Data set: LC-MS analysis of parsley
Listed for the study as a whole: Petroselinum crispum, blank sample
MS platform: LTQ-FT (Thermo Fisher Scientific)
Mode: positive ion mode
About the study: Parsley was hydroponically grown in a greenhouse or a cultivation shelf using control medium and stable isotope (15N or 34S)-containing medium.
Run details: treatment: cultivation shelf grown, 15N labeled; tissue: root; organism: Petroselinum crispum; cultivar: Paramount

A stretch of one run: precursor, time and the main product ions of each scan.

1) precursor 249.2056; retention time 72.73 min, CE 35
# M/Z  relative abundance
234.044  0.024
231.172  0.094
221.103  0.025
208.048  0.018
203.042  0.014
191.178  0.019
174.874  0.061
172.943  1.000
135.015  0.013
133.022  0.011
117.039  0.092
114.875  0.337
100.973  0.064
97.035  0.011

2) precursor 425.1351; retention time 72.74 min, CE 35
# M/Z  relative abundance
407.433  0.892
406.498  0.304
389.443  0.052
388.324  0.039
379.352  1.000
378.664  0.167
367.327  0.042
365.349  0.044
277.272  0.084
227.149  0.353
226.050  0.033
175.120  0.038
149.074  0.165
130.937  0.093

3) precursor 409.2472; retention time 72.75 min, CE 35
# M/Z  relative abundance
391.232  0.738
381.401  0.016
373.297  1.000
363.355  0.028
355.405  0.029
345.379  0.035
327.363  0.066
289.216  0.016
279.267  0.026
261.236  0.095
233.148  0.014
229.121  0.015
197.168  0.016
131.053  0.011

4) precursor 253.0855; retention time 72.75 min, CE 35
# M/Z  relative abundance
251.234  0.038
239.164  0.021
238.038  0.143
235.140  0.142
225.186  0.076
207.176  0.073
197.185  0.075
192.853  0.029
184.960  0.029
179.004  0.021
152.028  0.066
150.967  1.000
129.076  0.072
103.006  0.028

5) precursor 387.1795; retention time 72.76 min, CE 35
# M/Z  relative abundance
369.264  0.474
368.348  0.188
326.384  0.156
281.190  1.000
265.101  0.382
263.081  0.618
245.047  0.196
233.116  0.260
223.282  0.065
214.903  0.056
203.169  0.072
145.054  0.183
127.008  0.497
119.070  0.401

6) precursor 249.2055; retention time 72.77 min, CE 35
# M/Z  relative abundance
234.116  0.039
231.016  0.142
221.156  0.047
208.107  0.014
207.023  0.017
203.134  0.025
193.102  0.014
191.204  0.029
174.941  0.066
173.143  1.000
132.988  0.019
116.991  0.130
114.941  0.318
100.984  0.067

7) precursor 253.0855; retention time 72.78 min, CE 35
# M/Z  relative abundance
239.241  0.023
238.023  0.218
234.969  0.091
225.206  0.139
197.234  0.060
179.153  0.040
170.050  0.018
168.995  0.017
167.103  0.018
165.095  0.021
151.935  0.072
151.001  1.000
129.081  0.117
102.925  0.018

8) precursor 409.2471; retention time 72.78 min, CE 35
# M/Z  relative abundance
391.393  0.681
381.419  0.014
373.264  1.000
363.338  0.030
355.352  0.029
345.231  0.046
327.306  0.069
279.280  0.025
261.267  0.092
197.115  0.018
131.094  0.018

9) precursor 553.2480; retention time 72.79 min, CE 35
# M/Z  relative abundance
535.443  0.032
534.698  0.010
477.233  0.092
423.146  0.081
405.344  1.000
319.217  0.012
311.150  0.013
181.068  0.016

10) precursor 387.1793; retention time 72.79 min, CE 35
# M/Z  relative abundance
369.361  0.533
359.103  0.118
351.337  0.071
349.257  0.062
281.101  1.000
265.229  0.429
263.113  0.655
245.019  0.259
233.003  0.204
203.122  0.059
144.961  0.180
137.126  0.097
127.068  0.459
119.028  0.394

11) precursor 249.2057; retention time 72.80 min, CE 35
# M/Z  relative abundance
234.038  0.066
231.166  0.192
221.044  0.089
207.024  0.044
205.041  0.023
193.050  0.053
191.042  0.070
175.033  0.056
172.973  1.000
169.151  0.028
164.123  0.024
116.990  0.151
114.907  0.357
101.103  0.031

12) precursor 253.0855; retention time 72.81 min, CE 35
# M/Z  relative abundance
239.185  0.032
238.197  0.141
235.286  0.041
225.038  0.126
197.178  0.086
179.913  0.019
179.181  0.027
167.103  0.045
151.965  0.036
151.103  1.000
129.049  0.094
122.956  0.018
108.961  0.022
103.076  0.029

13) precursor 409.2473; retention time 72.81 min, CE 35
# M/Z  relative abundance
391.304  0.720
381.380  0.022
373.280  1.000
363.356  0.041
355.382  0.022
345.233  0.033
327.345  0.055
289.127  0.010
279.325  0.034
261.230  0.089
233.212  0.012
197.110  0.019
130.962  0.018

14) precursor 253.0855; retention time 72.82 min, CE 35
# M/Z  relative abundance
239.253  0.032
238.245  0.144
236.143  0.029
226.131  0.033
225.197  0.101
211.116  0.036
198.102  0.041
197.118  0.047
185.045  0.030
179.099  0.042
167.115  0.030
152.065  0.190
151.003  1.000
129.015  0.080

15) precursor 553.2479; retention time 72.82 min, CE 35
# M/Z  relative abundance
535.497  0.029
534.579  0.017
477.230  0.072
423.316  0.067
422.691  0.018
405.269  1.000
311.253  0.016
181.062  0.014

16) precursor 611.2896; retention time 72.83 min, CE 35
# M/Z  relative abundance
593.542  0.016
592.850  0.010
535.247  0.021
423.381  0.024
406.249  0.013
405.321  1.000
404.490  0.113
319.215  0.020
243.115  0.011
189.173  0.015
181.113  0.019

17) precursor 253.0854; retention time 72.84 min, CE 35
# M/Z  relative abundance
239.096  0.031
237.984  0.157
225.100  0.064
197.126  0.046
152.043  0.127
151.055  1.000
129.047  0.093

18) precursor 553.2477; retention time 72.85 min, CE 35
# M/Z  relative abundance
535.402  0.026
534.658  0.011
477.348  0.086
423.294  0.067
405.299  1.000
319.189  0.010
181.135  0.012

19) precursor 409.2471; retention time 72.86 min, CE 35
# M/Z  relative abundance
391.197  0.910
373.254  1.000
363.271  0.046
355.403  0.026
345.225  0.038
327.386  0.055
289.240  0.011
279.194  0.027
261.183  0.113
233.134  0.012
229.052  0.018
208.996  0.015
197.079  0.020
130.959  0.014

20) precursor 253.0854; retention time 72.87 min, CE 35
# M/Z  relative abundance
239.139  0.021
237.998  0.172
225.251  0.058
210.079  0.033
197.165  0.046
186.159  0.019
184.946  0.023
168.976  0.016
167.133  0.021
152.181  0.034
151.058  1.000
129.046  0.101
123.054  0.022
103.029  0.027

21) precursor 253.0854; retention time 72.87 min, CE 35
# M/Z  relative abundance
239.185  0.043
238.146  0.149
225.179  0.090
197.184  0.051
185.117  0.042
179.138  0.031
151.998  0.094
150.990  1.000
128.990  0.092

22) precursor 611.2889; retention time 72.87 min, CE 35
# M/Z  relative abundance
535.307  0.027
423.188  0.031
405.329  1.000
404.463  0.120
319.260  0.013
243.209  0.014
180.963  0.014

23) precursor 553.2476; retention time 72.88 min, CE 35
# M/Z  relative abundance
535.407  0.030
477.384  0.078
423.234  0.058
405.322  1.000
404.249  0.055
319.245  0.011
311.218  0.018
181.026  0.020

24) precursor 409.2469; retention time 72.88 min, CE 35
# M/Z  relative abundance
391.344  0.714
381.413  0.017
373.257  1.000
363.314  0.044
355.282  0.032
345.396  0.032
327.357  0.054
279.096  0.029
261.193  0.089
243.288  0.014
213.100  0.012
209.115  0.012
197.153  0.025
131.021  0.012

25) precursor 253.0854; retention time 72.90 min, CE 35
# M/Z  relative abundance
239.006  0.074
238.128  0.149
235.001  0.044
225.241  0.043
224.181  0.019
210.190  0.028
198.203  0.026
184.960  0.019
169.041  0.047
166.983  0.037
152.142  0.071
150.959  1.000
129.048  0.133
106.863  0.031

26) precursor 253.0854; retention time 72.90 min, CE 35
# M/Z  relative abundance
253.083  1.000
251.293  0.005
238.078  0.024
225.142  0.017
197.152  0.011
179.130  0.007
167.179  0.006
152.085  0.029
151.002  0.177
128.936  0.016

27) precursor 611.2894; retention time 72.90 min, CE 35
# M/Z  relative abundance
593.416  0.011
535.396  0.019
423.255  0.023
405.311  1.000
319.220  0.017
275.256  0.012
243.304  0.014
217.057  0.012
180.986  0.015

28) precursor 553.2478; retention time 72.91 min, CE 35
# M/Z  relative abundance
535.371  0.035
534.629  0.013
477.395  0.068
423.190  0.065
422.306  0.011
406.174  0.012
405.246  1.000
319.289  0.016
311.148  0.014
181.030  0.016

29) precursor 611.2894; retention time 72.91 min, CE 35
# M/Z  relative abundance
593.344  0.010
535.426  0.015
423.156  0.051
406.290  0.237
405.269  1.000
369.305  0.012
319.212  0.010
275.208  0.011
243.193  0.013
189.110  0.012
181.044  0.016

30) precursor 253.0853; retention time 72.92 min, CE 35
# M/Z  relative abundance
239.034  0.027
238.200  0.169
235.168  0.020
225.114  0.064
197.124  0.044
179.062  0.012
169.048  0.025
167.161  0.061
165.008  0.019
151.993  0.071
151.083  1.000
130.080  0.011
129.091  0.081
95.106  0.013

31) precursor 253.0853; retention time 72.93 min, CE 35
# M/Z  relative abundance
238.099  0.214
225.243  0.067
197.146  0.036
185.002  0.048
169.139  0.051
166.966  0.053
152.000  0.153
151.031  1.000
129.116  0.135

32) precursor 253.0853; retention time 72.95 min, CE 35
# M/Z  relative abundance
238.114  0.238
226.231  0.019
225.080  0.087
197.137  0.077
185.017  0.026
179.027  0.020
169.065  0.027
167.070  0.020
154.165  0.030
151.979  0.067
151.031  1.000
129.052  0.138
104.958  0.020
103.014  0.021

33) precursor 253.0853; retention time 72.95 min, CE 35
# M/Z  relative abundance
239.143  0.041
238.024  0.213
226.265  0.037
225.160  0.118
197.150  0.043
185.139  0.050
153.097  0.032
152.046  0.146
151.028  1.000
129.049  0.114

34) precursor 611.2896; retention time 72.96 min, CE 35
# M/Z  relative abundance
535.472  0.018
423.275  0.025
405.341  1.000
369.291  0.010
319.346  0.013
275.175  0.010
243.144  0.014
189.032  0.011
181.105  0.012

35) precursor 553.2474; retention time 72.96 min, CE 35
# M/Z  relative abundance
535.360  0.028
477.309  0.086
423.345  0.057
422.725  0.030
406.231  0.011
405.254  1.000
319.113  0.011
311.127  0.013

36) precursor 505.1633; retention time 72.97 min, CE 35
# M/Z  relative abundance
495.831  0.178
487.565  0.516
486.695  1.000
475.370  0.153
473.723  0.167
473.038  0.184
469.253  0.323
461.403  0.159
459.320  0.362
357.389  0.206
328.698  0.170
313.268  0.165
253.206  0.605
235.268  0.155

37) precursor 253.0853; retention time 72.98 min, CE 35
# M/Z  relative abundance
239.221  0.019
238.219  0.119
211.086  0.031
210.027  0.023
197.089  0.053
185.048  0.032
179.113  0.057
169.000  0.030
167.120  0.066
164.905  0.018
151.943  0.078
151.052  1.000
129.108  0.115
102.993  0.030

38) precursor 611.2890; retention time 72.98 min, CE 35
# M/Z  relative abundance
535.402  0.020
423.271  0.024
405.299  1.000
404.408  0.117
369.183  0.011
319.173  0.015
243.195  0.017
181.033  0.016

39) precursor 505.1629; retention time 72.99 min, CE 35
# M/Z  relative abundance
495.872  0.100
487.331  0.637
486.491  0.504
473.301  0.223
461.426  0.146
459.355  0.238
447.460  0.178
431.066  0.123
415.060  0.122
383.384  0.109
379.759  0.135
357.404  0.213
261.980  0.104
253.183  1.000

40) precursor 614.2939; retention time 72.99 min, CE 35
# M/Z  relative abundance
596.528  0.018
595.448  0.077
583.256  0.013
577.829  0.013
537.294  0.052
439.000  0.015
425.279  0.030
408.284  0.135
407.315  1.000
406.336  0.317
405.313  0.199
371.322  0.019
361.280  0.017
189.208  0.020

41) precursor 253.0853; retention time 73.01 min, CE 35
# M/Z  relative abundance
238.140  0.081
225.163  0.067
197.168  0.030
169.191  0.042
167.829  0.031
151.974  0.195
151.069  1.000
130.121  0.035
129.015  0.126

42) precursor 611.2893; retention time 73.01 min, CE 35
# M/Z  relative abundance
593.430  0.012
535.500  0.023
423.057  0.033
406.418  0.012
405.327  1.000
404.451  0.146
243.225  0.011
188.982  0.014
181.055  0.017

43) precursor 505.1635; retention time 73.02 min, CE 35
# M/Z  relative abundance
496.089  0.106
487.479  0.654
486.413  0.279
470.929  0.141
460.837  0.093
459.164  0.330
403.170  0.119
401.238  0.099
398.157  0.116
387.007  0.138
379.323  0.111
357.240  0.205
325.292  0.236
253.134  1.000

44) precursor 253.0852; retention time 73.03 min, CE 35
# M/Z  relative abundance
239.127  0.051
238.093  0.118
225.995  0.028
225.076  0.085
198.073  0.031
197.142  0.062
184.973  0.031
167.140  0.033
152.119  0.114
151.014  1.000
129.907  0.027
128.911  0.091
122.980  0.027
102.994  0.038

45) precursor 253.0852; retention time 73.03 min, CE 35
# M/Z  relative abundance
239.228  0.087
238.053  0.181
225.159  0.133
222.992  0.025
197.013  0.033
179.094  0.047
151.948  0.182
151.003  1.000
128.914  0.072

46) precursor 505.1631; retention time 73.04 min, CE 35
# M/Z  relative abundance
495.836  0.110
487.369  0.322
486.369  0.094
469.224  0.194
461.453  0.156
459.322  0.118
447.533  0.078
367.285  0.078
357.357  0.166
334.317  0.097
325.240  0.079
322.852  0.073
253.099  1.000
149.121  0.094

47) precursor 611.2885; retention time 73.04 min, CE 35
# M/Z  relative abundance
535.351  0.029
423.258  0.022
422.512  0.010
405.338  1.000
369.317  0.011
275.206  0.012
243.254  0.015
189.014  0.014
181.047  0.015

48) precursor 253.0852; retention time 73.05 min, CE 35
# M/Z  relative abundance
239.117  0.270
237.129  0.042
226.213  0.101
225.285  0.053
198.164  0.060
195.096  0.042
183.013  0.035
180.212  0.035
167.116  0.034
152.951  0.229
151.992  0.775
151.042  1.000
130.061  0.113
129.075  0.103

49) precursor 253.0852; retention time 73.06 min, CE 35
# M/Z  relative abundance
239.079  0.078
238.127  0.168
225.233  0.081
207.120  0.019
197.059  0.022
185.100  0.036
178.959  0.050
170.183  0.032
169.071  0.049
164.962  0.017
152.029  0.051
150.965  1.000
128.932  0.116
103.042  0.022

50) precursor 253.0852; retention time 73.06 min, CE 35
# M/Z  relative abundance
238.939  0.050
238.053  0.244
225.223  0.082
198.016  0.036
197.096  0.029
185.154  0.057
167.209  0.042
153.013  0.053
152.019  0.079
150.977  1.000
129.035  0.097
102.991  0.029

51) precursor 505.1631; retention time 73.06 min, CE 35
# M/Z  relative abundance
487.488  0.207
486.789  0.146
473.309  0.142
459.212  0.182
445.480  0.068
427.799  0.048
417.339  0.052
413.388  0.048
375.452  0.057
357.397  0.157
351.213  0.057
325.395  0.093
267.080  0.046
253.096  1.000

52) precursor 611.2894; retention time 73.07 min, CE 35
# M/Z  relative abundance
593.474  0.013
535.393  0.017
423.188  0.028
405.317  1.000
404.495  0.113
369.315  0.013
319.085  0.018
275.152  0.012
243.178  0.016
189.064  0.013
181.109  0.025

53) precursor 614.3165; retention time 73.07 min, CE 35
# M/Z  relative abundance
596.296  0.098
595.397  0.126
577.541  0.042
568.972  0.036
567.907  0.073
556.998  0.030
539.536  0.028
488.008  0.043
487.241  0.035
425.120  0.047
408.270  0.345
407.353  1.000
406.436  0.457
405.346  0.239

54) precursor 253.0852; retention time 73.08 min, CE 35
# M/Z  relative abundance
239.123  0.045
238.128  0.271
225.224  0.073
211.888  0.019
211.020  0.015
197.122  0.065
190.953  0.018
184.954  0.018
179.089  0.022
169.194  0.025
152.050  0.054
150.997  1.000
129.165  0.071
102.851  0.031

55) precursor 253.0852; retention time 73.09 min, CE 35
# M/Z  relative abundance
251.052  0.046
238.062  0.093
226.180  0.064
225.220  0.081
197.236  0.079
182.182  0.062
176.106  0.049
169.194  0.064
167.172  0.049
152.099  0.209
151.071  1.000
129.986  0.037
128.979  0.129

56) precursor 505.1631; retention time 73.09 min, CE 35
# M/Z  relative abundance
487.342  0.496
477.549  0.086
473.301  0.193
472.440  0.049
464.026  0.047
459.193  0.134
447.357  0.106
415.326  0.043
378.930  0.059
357.217  0.131
325.192  0.050
313.087  0.048
263.072  0.050
253.124  1.000

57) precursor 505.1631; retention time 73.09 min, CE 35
# M/Z  relative abundance
496.557  0.174
488.411  0.474
487.451  0.588
473.424  0.295
464.554  0.258
460.429  0.171
445.432  0.178
403.484  0.175
376.423  0.182
375.338  0.203
357.214  0.264
315.300  0.174
254.064  0.469
253.186  1.000

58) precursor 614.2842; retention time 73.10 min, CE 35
# M/Z  relative abundance
596.461  0.029
595.437  0.130
581.397  0.030
568.287  0.055
537.138  0.024
487.505  0.026
482.930  0.026
439.356  0.028
417.755  0.023
408.463  0.140
407.359  1.000
406.262  0.365
405.324  0.176
253.274  0.034

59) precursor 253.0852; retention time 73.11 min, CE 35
# M/Z  relative abundance
251.095  0.044
239.226  0.039
238.101  0.216
226.173  0.049
225.088  0.133
197.135  0.076
179.008  0.036
167.093  0.043
151.991  0.147
151.012  1.000
129.078  0.130
103.052  0.035

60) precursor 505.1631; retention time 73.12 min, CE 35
# M/Z  relative abundance
498.136  0.049
487.495  0.426
486.478  0.099
477.350  0.060
473.402  0.061
458.963  0.058
445.496  0.047
415.168  0.041
400.072  0.040
379.310  0.060
357.294  0.073
325.154  0.043
315.171  0.048
253.182  1.000

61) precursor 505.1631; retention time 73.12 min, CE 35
# M/Z  relative abundance
488.372  0.735
487.392  0.973
473.301  0.181
461.652  0.197
460.371  0.226
459.441  0.180
432.079  0.174
428.830  0.171
398.218  0.280
375.350  0.231
357.203  0.217
311.320  0.176
254.168  0.538
253.212  1.000

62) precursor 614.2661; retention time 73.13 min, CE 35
# M/Z  relative abundance
596.440  0.095
595.422  0.186
577.456  0.065
569.775  0.038
537.162  0.060
426.155  0.044
425.121  0.044
408.310  0.181
407.328  1.000
405.362  0.195
371.334  0.046
361.296  0.058
320.862  0.043
253.199  0.049

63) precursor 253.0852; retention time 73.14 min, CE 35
# M/Z  relative abundance
239.114  0.035
238.168  0.144
226.036  0.033
225.206  0.058
207.266  0.017
197.224  0.064
185.059  0.038
179.121  0.021
167.120  0.065
151.990  0.039
150.960  1.000
146.993  0.021
129.012  0.113
103.081  0.039

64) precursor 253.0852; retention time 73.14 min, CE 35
# M/Z  relative abundance
239.105  0.098
238.201  0.115
225.174  0.090
197.223  0.035
182.061  0.038
180.037  0.032
178.998  0.027
165.903  0.036
152.869  0.042
151.946  0.213
151.045  1.000
128.981  0.040
109.114  0.027

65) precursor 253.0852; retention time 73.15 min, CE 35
# M/Z  relative abundance
240.188  0.082
239.215  0.321
227.205  0.038
226.079  0.184
225.058  0.069
198.045  0.133
169.813  0.057
168.038  0.051
153.038  0.341
152.040  1.000
150.994  0.921
130.084  0.137
128.918  0.101
102.985  0.070

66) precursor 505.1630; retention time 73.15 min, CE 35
# M/Z  relative abundance
489.941  0.176
488.453  0.787
487.487  0.457
473.409  0.229
462.992  0.289
443.401  0.199
432.502  0.251
428.264  0.150
398.304  0.481
357.356  0.314
337.036  0.148
329.374  0.303
254.159  1.000
253.271  0.591

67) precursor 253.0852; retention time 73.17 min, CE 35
# M/Z  relative abundance
239.134  0.044
238.116  0.178
235.082  0.023
225.056  0.063
224.124  0.022
207.136  0.028
197.103  0.040
185.028  0.026
164.978  0.019
151.996  0.093
150.985  1.000
129.009  0.115
105.062  0.019
102.938  0.025

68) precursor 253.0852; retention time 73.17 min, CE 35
# M/Z  relative abundance
239.206  0.076
238.120  0.159
225.152  0.074
197.217  0.038
194.182  0.026
185.146  0.028
166.971  0.092
152.067  0.161
150.999  1.000
130.117  0.027
128.966  0.118
102.974  0.029

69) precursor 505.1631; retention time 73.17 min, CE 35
# M/Z  relative abundance
487.337  0.168
486.342  0.066
482.777  0.031
477.366  0.043
459.344  0.055
445.529  0.088
429.337  0.031
416.662  0.023
405.260  0.025
357.413  0.043
341.267  0.026
283.126  0.038
253.166  1.000
238.995  0.039

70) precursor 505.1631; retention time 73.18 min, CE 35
# M/Z  relative abundance
488.388  0.535
487.456  0.666
473.037  0.188
460.434  0.152
436.903  0.146
418.330  0.137
406.037  0.166
398.271  0.145
379.216  0.139
357.422  0.307
311.253  0.252
254.161  0.901
253.196  1.000
185.067  0.174

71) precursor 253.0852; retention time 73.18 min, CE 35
# M/Z  relative abundance
240.199  0.117
239.098  0.303
227.250  0.044
226.119  0.196
225.115  0.047
198.173  0.179
186.087  0.039
170.177  0.043
168.207  0.067
152.979  0.162
152.002  0.944
150.950  1.000
130.028  0.087
129.009  0.102

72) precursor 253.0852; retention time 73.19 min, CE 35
# M/Z  relative abundance
239.244  0.053
238.122  0.141
198.056  0.028
195.012  0.029
183.177  0.028
152.043  0.218
151.002  1.000
129.100  0.086
107.051  0.027

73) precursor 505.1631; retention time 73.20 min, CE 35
# M/Z  relative abundance
496.770  0.035
496.126  0.037
488.464  0.035
487.458  0.129
486.846  0.088
476.793  0.047
473.269  0.043
469.680  0.038
461.118  0.044
444.952  0.051
357.350  0.055
343.277  0.036
337.283  0.045
253.154  1.000

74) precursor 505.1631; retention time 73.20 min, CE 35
# M/Z  relative abundance
488.411  0.495
487.305  0.875
473.660  0.288
460.547  0.309
443.219  0.217
436.401  0.171
432.469  0.178
407.452  0.248
376.405  0.214
357.308  0.527
329.315  0.236
325.379  0.443
254.217  1.000
253.204  0.943

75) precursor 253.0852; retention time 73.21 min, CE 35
# M/Z  relative abundance
240.093  0.041
239.130  0.258
238.126  0.069
237.243  0.036
227.127  0.051
226.123  0.163
225.143  0.046
212.215  0.081
198.196  0.112
153.053  0.115
152.041  1.000
151.104  0.721
129.890  0.119
128.968  0.109

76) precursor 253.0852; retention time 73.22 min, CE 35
# M/Z  relative abundance
239.197  0.029
238.130  0.138
226.166  0.025
225.147  0.086
210.239  0.019
197.163  0.045
185.087  0.020
170.067  0.015
167.137  0.012
165.045  0.015
152.006  0.042
151.057  1.000
129.078  0.091
103.103  0.017

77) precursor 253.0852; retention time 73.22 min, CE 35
# M/Z  relative abundance
251.300  0.042
239.188  0.033
238.143  0.172
225.154  0.094
197.157  0.057
179.030  0.032
167.106  0.045
152.091  0.091
151.035  1.000
129.010  0.061

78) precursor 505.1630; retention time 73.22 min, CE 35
# M/Z  relative abundance
487.427  0.197
486.502  0.081
473.347  0.092
461.458  0.051
458.932  0.142
445.542  0.050
407.299  0.033
399.176  0.027
368.297  0.030
367.025  0.026
357.314  0.054
341.290  0.046
315.359  0.049
253.218  1.000

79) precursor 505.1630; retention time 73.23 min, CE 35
# M/Z  relative abundance
496.673  0.215
488.236  0.920
487.379  1.000
474.507  0.284
462.312  0.170
460.209  0.244
432.440  0.228
380.181  0.645
313.229  0.185
310.931  0.163
263.257  0.186
254.084  0.769
253.126  0.997
251.266  0.203

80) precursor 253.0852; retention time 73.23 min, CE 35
# M/Z  relative abundance
241.083  0.033
240.070  0.042
239.146  0.293
226.159  0.231
209.222  0.025
198.182  0.081
180.098  0.041
154.190  0.026
153.085  0.252
151.996  1.000
150.985  0.853
130.062  0.089
129.056  0.086
103.091  0.030

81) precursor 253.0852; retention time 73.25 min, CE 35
# M/Z  relative abundance
239.103  0.046
238.213  0.107
225.064  0.102
197.055  0.033
179.198  0.035
152.110  0.120
151.037  1.000
129.034  0.101
102.897  0.029

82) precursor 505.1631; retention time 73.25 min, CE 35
# M/Z  relative abundance
487.727  0.196
487.058  0.223
463.462  0.033
459.208  0.124
455.252  0.061
445.487  0.050
440.848  0.050
431.035  0.041
417.367  0.055
375.214  0.037
357.713  0.035
341.304  0.044
282.295  0.037
253.142  1.000

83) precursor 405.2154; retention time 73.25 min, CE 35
# M/Z  relative abundance
387.242  1.000
377.327  0.239
369.264  0.256
359.271  0.160
341.278  0.055
293.298  0.036
275.196  0.269
257.243  0.038
235.106  0.116
233.066  0.029
213.079  0.384
191.210  0.038
167.022  0.048
130.907  0.030

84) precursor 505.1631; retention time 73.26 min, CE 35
# M/Z  relative abundance
488.361  0.361
487.403  1.000
483.750  0.209
478.542  0.127
469.416  0.156
447.442  0.142
432.325  0.122
386.155  0.152
357.420  0.230
343.008  0.109
311.275  0.157
254.141  0.423
253.249  0.735
235.010  0.104

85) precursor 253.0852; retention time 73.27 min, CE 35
# M/Z  relative abundance
239.097  0.038
238.001  0.160
225.224  0.114
197.050  0.080
185.044  0.029
179.083  0.040
169.134  0.040
152.074  0.059
150.995  1.000
129.001  0.131
119.066  0.018
109.065  0.025
104.978  0.022
103.049  0.030

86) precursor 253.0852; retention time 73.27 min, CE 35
# M/Z  relative abundance
251.217  0.025
239.256  0.034
238.101  0.148
225.052  0.084
207.220  0.027
179.035  0.038
167.171  0.028
153.019  0.030
152.008  0.152
151.055  1.000
130.121  0.051
129.088  0.102

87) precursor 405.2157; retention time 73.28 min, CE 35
# M/Z  relative abundance
387.268  1.000
377.422  0.234
369.265  0.261
359.271  0.154
343.399  0.051
341.199  0.053
293.247  0.029
275.330  0.231
257.171  0.034
247.195  0.031
235.107  0.130
213.075  0.376
167.105  0.042
130.982  0.038

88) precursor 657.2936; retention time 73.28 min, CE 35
# M/Z  relative abundance
639.680  0.323
638.923  1.000
625.190  0.105
607.624  0.114
602.997  0.100
577.015  0.107
570.744  0.145
562.414  0.147
556.252  0.097
542.921  0.106
503.082  0.234
411.405  0.158
409.323  0.098
405.247  0.475

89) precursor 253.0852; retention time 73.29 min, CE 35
# M/Z  relative abundance
239.134  0.050
238.060  0.156
225.225  0.078
197.100  0.054
183.159  0.015
182.157  0.018
171.008  0.017
168.954  0.027
167.024  0.023
165.006  0.014
152.085  0.055
150.991  1.000
128.988  0.152
106.967  0.015

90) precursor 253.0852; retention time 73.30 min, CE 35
# M/Z  relative abundance
251.218  0.026
238.128  0.091
225.270  0.057
211.194  0.027
197.052  0.055
185.024  0.036
178.912  0.040
169.217  0.036
152.118  0.111
151.036  1.000
128.978  0.121
103.103  0.024

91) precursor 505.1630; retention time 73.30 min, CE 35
# M/Z  relative abundance
487.511  0.205
486.676  0.077
473.283  0.068
461.229  0.060
459.174  0.136
447.317  0.039
433.076  0.032
399.362  0.111
374.302  0.044
327.251  0.034
300.724  0.052
257.014  0.043
253.224  1.000
240.953  0.042
